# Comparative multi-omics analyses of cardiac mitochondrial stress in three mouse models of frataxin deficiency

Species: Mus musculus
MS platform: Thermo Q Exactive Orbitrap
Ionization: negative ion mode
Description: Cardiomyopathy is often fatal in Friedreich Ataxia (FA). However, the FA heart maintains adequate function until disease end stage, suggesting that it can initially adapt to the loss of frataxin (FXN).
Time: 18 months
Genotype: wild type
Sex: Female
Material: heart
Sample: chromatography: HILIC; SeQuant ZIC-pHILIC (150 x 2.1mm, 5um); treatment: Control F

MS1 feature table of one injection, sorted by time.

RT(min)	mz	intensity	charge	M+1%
9.12	130.042	5.4e4	-	-
9.12	132.982	5.2e4	-	-
9.12	218.103	4.8e4	-	-
9.12	284.990	4.4e4	-	-
9.12	456.995	4.4e4	-	-
9.12	294.046	4.0e4	-	-
9.12	92.928	3.7e4	-	-
9.12	208.934	3.1e4	-	-
9.12	79.957	3.0e4	-	-
9.14	116.972	1.2e5	-	-
9.14	381.009	7.7e4	-	-
9.14	135.945	3.8e4	-	-
9.14	145.041	2.1e4	-	-
9.14	72.009	1.8e4	-	-
9.16	187.010	1.1e5	-	-
9.16	223.020	8.3e4	-	-
9.16	168.836	6.0e4	-	-
9.16	125.991	5.8e4	-	-
9.16	115.015	5.2e4	-	-
9.16	256.996	4.0e4	-	-
9.16	244.985	2.5e4	-	-
9.16	178.978	2.4e4	-	-
9.16	181.009	2.3e4	-	-
9.16	147.066	2.2e4	-	-
9.18	170.833	8.9e4	-	-
9.18	317.018	7.8e4	-	-
9.18	125.900	4.3e4	-	-
9.18	172.830	3.5e4	-	-
9.18	124.987	3.5e4	-	-
9.18	94.981	3.4e4	-	-
9.18	175.072	3.3e4	-	-
9.18	94.925	2.5e4	-	-
9.18	365.031	2.3e4	-	-
9.20	124.999	7.1e4	-	-
9.20	359.014	5.6e4	-	-
9.20	206.994	3.8e4	-	-
9.20	278.088	3.5e4	-	-
9.20	182.950	3.3e4	-	-
9.23	167.035	1.0e5	-	-
9.23	168.078	9.1e4	-	-
9.23	146.063	5.6e4	-	-
9.23	118.969	4.4e4	-	-
9.23	274.961	4.0e4	-	-
9.23	164.994	2.9e4	-	-
9.23	177.048	2.5e4	-	-
9.23	201.088	2.4e4	-	-
9.23	282.980	2.4e4	-	-
9.23	109.008	2.1e4	-	-
9.23	181.050	1.7e4	-	-
9.25	192.958	1.5e5	-	-
9.25	114.031	1.0e5	-	-
9.25	193.013	6.2e4	-	-
9.25	176.981	4.9e4	-	-
9.25	194.955	4.7e4	-	-
9.25	176.046	3.2e4	-	-
9.25	121.944	2.8e4	-	-
9.25	89.033	2.3e4	-	-
9.25	140.010	2.3e4	-	-
9.27	209.969	6.8e4	-	-
9.27	108.996	5.4e4	-	-
9.27	475.156	2.3e4	-	-
9.27	195.010	2.2e4	-	-
9.27	137.010	2.1e4	-	-
9.27	135.056	1.7e4	-	-
9.29	156.005	1.6e5	-	-
9.29	132.030	1.4e5	-	-
9.29	145.062	7.0e4	-	-
9.29	103.015	3.3e4	-	-
9.29	183.066	2.5e4	-	-
9.29	216.992	2.3e4	-	-
9.31	173.093	1.4e5	-	-
9.31	220.032	4.9e4	-	-
9.31	97.004	3.0e4	-	-
9.31	158.034	2.9e4	-	-
9.31	197.045	2.0e4	-	-
9.31	136.015	2.0e4	-	-
9.33	149.045	1.6e5	-	-
9.33	119.947	8.3e4	-	-
9.33	92.034	2.2e4	-	-
9.33	171.041	1.9e4	-	-
9.33	205.025	1.9e4	-	-
9.33	211.097	1.8e4	-	-
9.35	171.066	1.3e5	-	-
9.35	190.072	1.1e5	-	-
9.35	292.031	2.9e4	-	-
9.35	145.025	1.9e4	-	-
9.37	192.088	1.7e5	-	-
9.37	182.075	5.8e4	-	-
9.37	321.042	3.9e4	-	-
9.37	315.026	3.7e4	-	-
9.37	397.028	3.1e4	-	-
9.37	242.014	2.6e4	-	-
9.37	177.047	2.4e4	-	-
9.37	83.014	1.8e4	-	-
9.37	239.060	1.7e4	-	-
9.37	169.025	1.7e4	-	-
9.39	214.995	5.3e4	-	-
9.39	173.057	3.2e4	-	-
9.39	157.025	2.7e4	-	-
9.39	220.082	2.1e4	-	-
